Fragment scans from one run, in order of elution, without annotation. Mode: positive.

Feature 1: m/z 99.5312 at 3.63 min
{88.0225, 999} {97.0264, 399} {97.0057, 242} {91.0278, 183} {79.0326, 170} {97.8791, 20}

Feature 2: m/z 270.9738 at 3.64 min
{234.9516, 999} {252.9542, 304} {235.9571, 184} {207.8934, 157} {140.9489, 150} {198.9316, 145} {206.9927, 134} {247.0626, 126} {251.9045, 121} {195.9023, 119} {194.9056, 117} {253.9246, 115} {212.9242, 110} {214.9457, 106} {230.9286, 105} {253.0506, 93} {216.9373, 89} {269.1991, 80}

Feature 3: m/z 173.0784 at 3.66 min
{173.0796, 999} {156.9599, 173} {138.9685, 62} {155.9918, 56} {170.9607, 47} {163.9625, 47} {97.9679, 45} {154.9819, 43} {136.9301, 39} {124.9731, 35} {149.9357, 16}

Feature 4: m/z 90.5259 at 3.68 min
{88.0223, 999} {79.0167, 309} {88.2128, 108} {88.4376, 63} {79.8175, 45}

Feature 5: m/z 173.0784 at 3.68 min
{173.0783, 999} {133.9792, 226} {156.9757, 186} {163.9685, 93} {142.9846, 84} {97.9592, 81} {162.0130, 69} {155.0279, 66} {146.0304, 62} {96.9964, 60} {138.9614, 22} {153.0430, 16}

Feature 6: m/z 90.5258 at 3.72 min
{88.0231, 999} {90.5258, 155} {79.0182, 135}

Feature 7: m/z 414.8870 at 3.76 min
{368.8808, 999} {332.8677, 704} {290.8927, 409} {360.1983, 377} {360.8600, 377} {369.8782, 350} {377.8672, 342} {350.8654, 321} {385.8542, 321} {188.9725, 301} {329.3806, 295} {224.0184, 292} {349.0226, 289} {366.8697, 286} {368.2037, 286} {300.8694, 280} {329.8753, 269} {283.8144, 257}

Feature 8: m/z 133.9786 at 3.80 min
{124.9767, 999} {115.9691, 454} {115.0392, 257} {97.9926, 219}

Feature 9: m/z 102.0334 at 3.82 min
{84.9589, 999} {88.0246, 663} {79.0165, 587} {97.0288, 460} {81.0141, 278} {100.0135, 209}

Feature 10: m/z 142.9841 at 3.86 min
{84.9590, 999} {133.9799, 642} {106.9616, 423} {134.9760, 420} {125.9854, 400} {142.9835, 273} {84.9791, 271} {87.9562, 248} {88.9681, 216} {139.0040, 210} {120.9815, 196} {88.9517, 181} {138.8374, 55}

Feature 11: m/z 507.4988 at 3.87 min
{507.4993, 999} {498.4941, 449} {499.0041, 196} {451.4934, 171} {285.8882, 142} {374.7560, 129} {323.4011, 124} {361.8695, 124} {442.4863, 115} {470.0574, 115} {308.8907, 112} {451.8754, 101} {470.7901, 97} {186.9863, 95} {464.8754, 94} {475.8839, 94} {428.1696, 93} {474.8071, 92}

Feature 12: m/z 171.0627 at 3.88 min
{171.0629, 999} {134.9415, 415} {151.9913, 188} {140.0430, 175} {120.9803, 134} {152.9508, 128} {137.9666, 95} {138.0243, 78}

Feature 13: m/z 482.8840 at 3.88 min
{392.8329, 999} {428.8568, 673} {446.8570, 581} {411.8407, 565} {465.8755, 561} {462.8431, 529} {410.8500, 496} {311.9102, 415} {466.8692, 379} {428.8248, 369} {465.4920, 359} {373.8031, 336} {408.3751, 330} {393.4291, 317} {444.8287, 313} {374.8426, 307} {262.9135, 297} {412.8494, 290}

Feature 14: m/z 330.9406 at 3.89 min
{276.9114, 999} {329.1922, 455} {296.9174, 437} {294.9153, 404} {330.9360, 365} {292.8794, 353} {312.9248, 353} {291.9411, 351} {307.9013, 332} {221.9190, 311} {283.8892, 265} {267.9189, 246} {254.8826, 225} {242.9466, 197} {286.8764, 197} {288.9673, 195} {219.1030, 184} {281.8947, 181}

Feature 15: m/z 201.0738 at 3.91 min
{201.0734, 999} {184.9625, 151} {140.9534, 98} {109.1008, 89} {159.9673, 86} {176.9865, 81} {100.9914, 78} {140.0321, 74} {178.9758, 63} {182.9793, 52} {188.1047, 22}

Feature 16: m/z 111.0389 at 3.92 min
{88.0233, 999} {97.0286, 826} {79.0170, 293} {91.0293, 125} {87.0046, 102} {79.0340, 88} {109.0364, 73} {106.0339, 70} {101.0297, 68} {89.0280, 62} {102.0336, 61} {100.0495, 58} {99.0110, 53} {109.0468, 53} {74.9752, 41} {88.0775, 31} {98.8591, 30} {96.0072, 20}

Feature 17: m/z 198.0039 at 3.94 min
{174.9876, 999} {175.9600, 450} {176.0412, 265} {158.9760, 253} {193.9614, 234} {179.9888, 137} {157.9736, 108} {176.2011, 77} {191.9356, 39}

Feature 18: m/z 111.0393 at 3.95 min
{88.0234, 999} {97.0314, 440} {100.0330, 407} {79.0198, 320} {99.0133, 157} {106.0369, 124} {98.0297, 105} {97.0640, 100} {91.0257, 93} {78.9466, 89} {87.0044, 66} {74.9318, 62}

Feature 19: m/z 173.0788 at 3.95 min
{173.0781, 999} {133.9799, 139} {142.9840, 132} {163.9615, 124} {115.9607, 58} {134.9818, 50} {124.9732, 45} {97.9579, 43} {145.9559, 41} {136.9431, 39} {156.9730, 39} {130.0416, 38} {143.9805, 27} {115.0082, 25}

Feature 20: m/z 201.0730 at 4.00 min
{201.0719, 999} {184.9754, 140} {169.9569, 89} {165.0744, 75} {178.9795, 68} {194.9923, 65} {164.9729, 59} {182.8983, 59} {195.0228, 56}

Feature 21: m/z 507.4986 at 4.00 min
{507.5016, 999} {498.4915, 658} {319.9306, 142} {374.8447, 139} {255.8724, 125} {429.8390, 122} {478.8303, 108} {295.8991, 106} {235.9087, 104} {336.8764, 101} {424.5014, 101} {387.8435, 99} {421.8490, 97} {321.9210, 95} {382.8561, 95} {501.3940, 94} {401.8379, 93} {433.9363, 91}

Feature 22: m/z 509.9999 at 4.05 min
{507.5001, 999} {508.0093, 340} {433.9443, 314} {498.4876, 284} {404.4821, 278} {381.3651, 238} {488.2076, 234} {320.8858, 225} {499.0354, 222} {473.8300, 220} {480.4960, 213} {453.9460, 197} {492.8698, 196} {404.9872, 189} {390.7622, 181} {443.1342, 181} {477.4950, 181} {497.8167, 180}

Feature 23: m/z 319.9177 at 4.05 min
{214.9236, 999} {299.9106, 881} {260.9118, 573} {266.9588, 535} {206.9133, 506} {242.9385, 485} {241.9385, 455} {302.0622, 451} {187.9112, 438} {251.9245, 409} {213.8768, 388} {282.9150, 384} {219.8550, 354} {184.9416, 350} {225.8585, 350} {303.9153, 341} {230.9198, 337} {300.9472, 320}

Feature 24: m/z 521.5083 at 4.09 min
{507.4991, 999} {507.9958, 317} {498.4967, 280} {510.0070, 214} {498.9989, 212} {301.9081, 135} {509.4910, 132} {354.7894, 117} {516.9966, 112} {292.9198, 109} {404.4948, 106} {516.5063, 102} {519.5099, 98} {487.1558, 97} {238.9606, 96} {395.4830, 92} {503.8210, 91} {507.5533, 90}

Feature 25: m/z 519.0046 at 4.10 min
{498.4919, 999} {507.4992, 764} {321.9362, 238} {395.4850, 186} {498.9999, 183} {302.9661, 158} {508.0034, 150} {388.9098, 125} {506.5857, 104} {462.9877, 101} {395.9877, 100} {339.9796, 99} {498.6858, 98} {329.9668, 93} {507.5527, 92} {170.9746, 87} {517.4892, 87} {390.8822, 86}

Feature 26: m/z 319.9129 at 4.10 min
{232.9339, 999} {310.9016, 762} {232.9630, 474} {291.8940, 470} {193.9473, 430} {205.9247, 407} {214.9228, 407} {318.1238, 407} {297.9034, 399} {176.9033, 391} {301.8863, 387} {231.9240, 383} {206.8773, 379} {300.9307, 379} {245.8786, 367} {153.1263, 320} {302.8860, 320} {272.9219, 316}

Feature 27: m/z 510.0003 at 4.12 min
{507.5014, 999} {498.4937, 772} {95.0112, 333} {507.9958, 239} {498.9931, 217} {342.9233, 194} {499.1497, 180} {470.8136, 179} {448.8144, 160} {435.8296, 152} {451.4930, 145} {453.9430, 141} {504.0298, 140} {321.9298, 132} {368.4551, 131} {455.0107, 126} {498.6617, 126} {312.9586, 125}

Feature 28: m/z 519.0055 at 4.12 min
{507.5044, 999} {498.4893, 248} {480.4274, 220} {507.9947, 179} {498.6075, 159} {516.5141, 146} {498.9982, 142} {470.1738, 126} {449.1483, 125} {315.8466, 112} {346.8021, 111} {429.8752, 108} {95.0088, 101} {312.9611, 97} {389.0056, 96} {450.3090, 95} {238.9593, 93} {299.9267, 89}

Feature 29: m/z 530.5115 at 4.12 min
{507.4980, 999} {498.5149, 619} {486.8002, 500} {520.0016, 465} {443.8444, 448} {350.8699, 438} {442.8177, 404} {519.0098, 387} {427.1021, 380} {470.7972, 376} {507.8173, 373} {278.1852, 356} {489.5049, 356} {406.9373, 352} {498.9938, 346} {444.8332, 342} {493.8282, 339} {271.9283, 325}

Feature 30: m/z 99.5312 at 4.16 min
{88.0227, 999} {79.0190, 531} {97.0298, 232} {89.0240, 163} {97.0099, 62}

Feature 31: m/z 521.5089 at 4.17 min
{507.4977, 999} {498.4893, 470} {508.0019, 444} {454.9315, 179} {341.9364, 177} {95.0116, 174} {229.9265, 167} {453.9488, 163} {500.9173, 161} {442.4904, 159} {249.9053, 155} {358.3552, 147} {516.4968, 146} {384.4376, 145} {470.1571, 143} {476.0106, 143} {488.4936, 140} {274.8879, 137}

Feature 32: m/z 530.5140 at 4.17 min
{506.8192, 999} {498.4896, 770} {507.5026, 630} {262.9175, 525} {495.5287, 513} {244.9053, 467} {314.3387, 459} {501.4456, 451} {510.0080, 431} {386.4709, 408} {225.9359, 400} {520.0333, 385} {329.4023, 373} {464.8088, 358} {403.3497, 354} {150.9711, 350} {470.8094, 350} {486.4501, 346}

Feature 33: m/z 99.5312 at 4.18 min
{88.0230, 999} {97.0285, 594} {79.0182, 199} {87.0045, 99} {80.9952, 80} {82.0119, 42} {79.0725, 17} {90.9667, 15} {91.0930, 15}

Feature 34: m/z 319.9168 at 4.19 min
{272.8882, 999} {240.9330, 586} {290.8985, 582} {187.9075, 543} {260.9122, 534} {269.9114, 508} {223.9276, 487} {232.9367, 478} {258.9003, 478} {248.8767, 430} {254.8755, 382} {204.9140, 374} {315.0730, 374} {214.9275, 360} {275.0787, 360} {251.9090, 356} {302.9129, 321} {308.9118, 321}

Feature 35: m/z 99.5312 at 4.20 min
{88.0234, 999} {97.0287, 869} {79.0178, 395} {91.0292, 233} {78.9984, 84} {87.9807, 84}

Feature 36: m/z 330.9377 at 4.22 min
{312.9301, 999} {329.1940, 581} {260.9218, 449} {272.8798, 425} {269.9383, 380} {276.9098, 366} {329.2321, 356} {296.9187, 342} {314.8771, 301} {301.9118, 283} {278.9047, 270} {295.1923, 259} {225.1094, 239} {293.1814, 239} {306.8617, 239} {313.1983, 225} {83.0513, 221} {328.4022, 211}

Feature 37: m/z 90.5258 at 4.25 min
{88.0234, 999} {87.9794, 201} {87.7777, 124} {88.3682, 88} {79.0187, 42} {79.6103, 25}

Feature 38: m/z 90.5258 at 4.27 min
{88.0224, 999} {79.0187, 856} {82.0231, 136} {87.0225, 123} {88.0941, 51}

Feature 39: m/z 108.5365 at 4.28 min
{98.5115, 999} {108.5351, 578} {81.5179, 544} {88.5247, 544} {79.6116, 85}

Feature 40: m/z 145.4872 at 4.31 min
{133.9799, 999} {142.9819, 249} {127.0007, 171} {122.0192, 127} {121.9704, 121} {84.9620, 107} {86.9575, 106} {128.1265, 16}

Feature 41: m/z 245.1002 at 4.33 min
{245.0996, 999} {234.9357, 233} {240.9333, 184} {218.9864, 168} {211.1351, 161} {227.9368, 105} {76.1030, 31}

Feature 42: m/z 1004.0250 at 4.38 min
{943.9898, 999} {945.0027, 189} {944.0547, 182} {787.0648, 123} {787.2426, 121} {795.6318, 108} {748.6989, 92} {941.6234, 92} {951.0515, 90} {83.0614, 89} {666.6620, 88} {981.9470, 86} {755.6803, 85} {763.6801, 81} {910.0009, 80} {922.2585, 77} {842.2240, 75} {851.1875, 67}

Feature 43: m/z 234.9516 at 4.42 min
{234.9514, 999} {183.9531, 328} {198.9298, 300} {134.9450, 232} {222.9348, 182} {184.9400, 166} {207.0182, 148} {207.0600, 126} {216.0551, 119} {204.9107, 105} {218.9487, 101}

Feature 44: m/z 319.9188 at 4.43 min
{260.9140, 999} {223.9321, 815} {262.8656, 698} {164.9216, 584} {253.9105, 579} {194.9073, 565} {232.9480, 523} {232.9140, 509} {232.9258, 495} {252.8753, 481} {261.9130, 471} {254.9116, 462} {270.9942, 462} {241.9502, 452} {224.9244, 424} {293.1617, 405} {185.8975, 391} {212.9158, 386}

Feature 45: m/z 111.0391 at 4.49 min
{88.0239, 999} {96.0068, 607} {88.0096, 522} {97.0254, 452} {100.0317, 442} {99.0116, 301} {90.9352, 181} {109.0506, 95}

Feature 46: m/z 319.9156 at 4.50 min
{232.9309, 999} {306.7002, 485} {218.9037, 438} {308.9037, 431} {215.9157, 398} {306.8999, 385} {242.9388, 362} {301.9115, 362} {278.9326, 352} {289.1397, 342} {213.9153, 329} {250.9476, 325} {242.8953, 312} {272.8916, 309} {302.0727, 309} {300.8976, 282} {269.9113, 279} {318.1669, 275}

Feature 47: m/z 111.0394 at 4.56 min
{88.0231, 999} {97.0290, 800} {100.0331, 439} {90.0087, 214} {96.0128, 200} {100.0069, 200} {105.0121, 197} {82.0225, 193} {102.0300, 192} {79.0178, 166} {99.0115, 154} {97.9398, 120} {97.0545, 20}

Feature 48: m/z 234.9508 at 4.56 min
{234.9527, 999} {184.9403, 324} {205.0409, 247} {165.9383, 215} {191.9419, 194} {174.9318, 185} {200.9460, 178} {216.9355, 153} {198.9360, 141} {207.0497, 141} {225.0596, 136} {218.8091, 46} {104.0388, 42} {230.0051, 25}

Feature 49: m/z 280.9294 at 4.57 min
{269.9168, 999} {202.9527, 855} {271.9178, 703} {230.9430, 532} {234.9029, 527} {272.9268, 503} {264.9173, 500} {231.9220, 480} {185.9038, 464} {249.9422, 460} {198.1442, 424} {90.9772, 420} {239.9268, 420} {193.9445, 384} {249.8983, 368} {263.0298, 348} {279.1560, 340} {214.9200, 324}

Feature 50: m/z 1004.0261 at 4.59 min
{943.9868, 999} {944.9907, 225} {844.5929, 159} {400.8136, 146} {852.3150, 107} {917.9578, 100} {962.6002, 100} {908.2971, 98} {732.0386, 87} {907.5739, 83} {619.2271, 81} {789.9643, 76} {775.9905, 66} {921.5674, 59} {861.1378, 58} {931.5784, 58} {945.1005, 56} {938.6991, 51}

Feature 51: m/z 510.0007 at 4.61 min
{498.4934, 999} {507.4946, 965} {507.8121, 553} {433.9401, 420} {431.9484, 350} {498.9800, 342} {95.0109, 298} {377.0978, 298} {279.9540, 283} {376.9854, 283} {267.9185, 280} {387.7979, 275} {428.2498, 275} {473.8108, 257} {330.8786, 234} {437.3116, 231} {454.9378, 228} {297.3688, 226}

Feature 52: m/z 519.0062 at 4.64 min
{507.5012, 999} {498.4890, 340} {499.0010, 186} {507.9983, 161} {395.4843, 125} {451.4926, 91} {510.5051, 90} {488.8354, 70} {427.8466, 69} {517.2032, 68} {427.7405, 67} {431.9768, 65} {509.9909, 64} {250.9180, 62} {314.3806, 58} {365.8342, 58} {503.5912, 58} {330.9742, 58}

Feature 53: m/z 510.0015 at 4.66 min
{507.4976, 999} {498.4933, 622} {508.0115, 151} {349.8146, 118} {442.4863, 115} {480.4738, 114} {480.5031, 112} {498.9915, 112} {507.8110, 111} {395.4821, 109} {506.8264, 89} {454.9356, 84} {320.9138, 79} {508.4967, 76} {509.9956, 74} {95.0077, 71} {342.9230, 69} {427.8447, 69}

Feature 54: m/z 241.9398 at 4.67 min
{239.9398, 999} {231.9371, 984} {176.9210, 530} {194.9066, 515} {236.8669, 510} {180.1316, 413} {195.0058, 301} {230.9447, 229} {234.9974, 219} {164.9205, 189} {234.0102, 173} {223.9269, 153} {236.1721, 92} {238.9407, 56}

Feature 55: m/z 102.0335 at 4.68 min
{88.0245, 999} {84.9622, 576} {97.0279, 547} {88.0497, 27}

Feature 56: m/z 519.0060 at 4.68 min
{507.4983, 999} {498.5024, 395} {508.0081, 327} {508.5103, 150} {249.0038, 127} {498.2470, 125} {502.9397, 122} {516.9970, 116} {257.9183, 108} {246.9186, 100} {490.1007, 100} {344.7859, 98} {516.5139, 96} {433.9340, 93} {321.9444, 92} {151.9781, 90} {403.3208, 89} {250.9106, 88}

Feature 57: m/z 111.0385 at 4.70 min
{79.0182, 999} {88.0213, 674} {97.0285, 584} {108.0177, 405} {74.9757, 226} {99.0121, 159}

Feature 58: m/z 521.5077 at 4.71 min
{507.4950, 999} {498.4929, 738} {508.4929, 309} {499.4875, 305} {271.9224, 290} {507.9927, 265} {368.8741, 216} {509.4797, 216} {426.8330, 211} {514.1259, 200} {478.9168, 189} {301.9111, 186} {247.9279, 184} {502.7984, 181} {185.9512, 179} {512.9756, 178} {451.5089, 176} {316.8048, 174}

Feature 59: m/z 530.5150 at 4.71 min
{507.5013, 999} {498.5022, 875} {452.7942, 678} {519.0088, 630} {410.4422, 590} {498.1378, 521} {360.4095, 498} {449.3211, 461} {356.9632, 449} {482.8271, 433} {375.2965, 429} {366.8636, 417} {509.7805, 413} {506.8540, 393} {448.8220, 369} {469.0323, 369} {284.8630, 361} {520.0151, 357}

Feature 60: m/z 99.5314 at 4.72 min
{88.0240, 999} {79.0193, 936} {97.0290, 330} {91.0261, 289} {80.9913, 148} {77.9965, 126} {82.0132, 121} {80.9706, 26}

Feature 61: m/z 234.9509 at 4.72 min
{234.9513, 999} {198.9337, 416} {207.0565, 347} {217.9421, 204} {174.0286, 195} {180.9183, 184} {193.9442, 184} {164.9273, 176} {228.9529, 124} {208.0611, 103} {216.9373, 92} {212.0138, 66} {212.2350, 41} {177.9613, 26}

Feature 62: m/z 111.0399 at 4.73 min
{88.0223, 999} {99.5320, 361} {81.5225, 336} {87.0035, 299} {96.0073, 259} {89.5046, 247} {99.2922, 114}

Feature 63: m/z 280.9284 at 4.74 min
{211.9586, 999} {230.9309, 785} {243.8960, 604} {220.9263, 590} {276.0266, 568} {185.8993, 531} {238.0859, 509} {166.9332, 500} {173.9434, 500} {232.9402, 490} {278.9385, 486} {267.9085, 463} {269.9175, 454} {251.9159, 445} {260.9131, 440} {268.9406, 400} {178.9998, 395} {171.9269, 372}

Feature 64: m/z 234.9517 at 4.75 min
{234.9512, 999} {165.9430, 239} {216.9381, 203} {214.9395, 185} {164.1054, 183} {173.9302, 177} {174.0264, 154} {226.0220, 152} {206.9442, 148} {165.0284, 146} {121.0120, 70}

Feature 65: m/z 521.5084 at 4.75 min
{507.4951, 999} {507.9916, 258} {498.4939, 254} {454.9307, 151} {175.9842, 145} {330.9670, 144} {460.5009, 142} {271.9337, 133} {229.9241, 132} {247.9304, 131} {312.8372, 130} {304.8668, 119} {394.3412, 119} {404.4872, 115} {448.8093, 111} {391.9362, 106} {320.9201, 105} {516.5071, 104}

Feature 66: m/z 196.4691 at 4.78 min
{184.9582, 999} {176.9783, 933} {177.9480, 751} {174.9918, 585} {156.9218, 569} {192.9823, 547} {178.9996, 530} {158.9612, 497} {107.0682, 492} {194.9228, 430} {157.9419, 398} {177.9758, 386} {134.0926, 375} {188.1242, 370} {159.9805, 138} {180.0717, 66}

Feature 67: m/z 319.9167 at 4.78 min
{241.9482, 999} {223.9325, 545} {261.9120, 374} {194.9054, 368} {214.9281, 342} {317.9084, 337} {278.9409, 320} {232.9315, 303} {166.9286, 297} {290.9019, 294} {212.9193, 285} {196.9167, 211} {269.9089, 203} {216.9729, 191} {201.0526, 183} {299.9076, 183} {254.9118, 174} {303.1268, 171}

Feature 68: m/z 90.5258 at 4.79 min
{88.0247, 999} {88.5274, 313}

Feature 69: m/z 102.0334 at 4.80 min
{84.9605, 999} {97.0297, 316} {99.5288, 184} {85.2007, 46}

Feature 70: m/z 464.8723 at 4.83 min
{446.8553, 999} {392.8329, 685} {464.8792, 665} {410.8589, 535} {296.8409, 524} {368.8797, 521} {428.8443, 494} {374.8241, 458} {350.8680, 428} {428.8852, 408} {138.9872, 374} {420.5042, 371} {230.9296, 368} {332.8595, 364} {421.8668, 344} {361.8765, 321} {350.4146, 314} {248.9367, 311}

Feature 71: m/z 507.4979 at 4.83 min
{507.4945, 999} {498.4878, 476} {452.7938, 409} {489.4899, 261} {246.9262, 245} {395.4846, 233} {484.4880, 191} {489.9868, 172} {329.9928, 165} {351.8132, 163} {314.3838, 156} {490.1511, 156} {272.7997, 151} {431.9516, 150} {438.3414, 150} {240.0623, 148} {283.9792, 145} {433.9410, 144}

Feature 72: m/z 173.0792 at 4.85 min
{173.0787, 999} {142.9948, 129} {124.9735, 105} {114.0355, 104} {133.9764, 94} {154.9555, 81} {156.9659, 77} {145.9531, 73} {135.9371, 57} {143.9639, 50} {163.9572, 25}

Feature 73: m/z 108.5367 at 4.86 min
{90.9465, 999} {87.0082, 583} {89.9688, 365}

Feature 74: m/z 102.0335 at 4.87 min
{97.0279, 999} {88.0226, 979} {91.0272, 556} {84.9625, 528} {98.0186, 328} {79.0159, 256} {100.0353, 218} {82.8857, 92} {97.0545, 51}

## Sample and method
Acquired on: maXis
Preparation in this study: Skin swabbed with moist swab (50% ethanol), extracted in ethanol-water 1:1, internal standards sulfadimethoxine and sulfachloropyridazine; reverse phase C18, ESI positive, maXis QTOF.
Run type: pooled QC
Method: C18 reverse phase, ESI positive, maXis
Study: Shiseido skin samples
Repository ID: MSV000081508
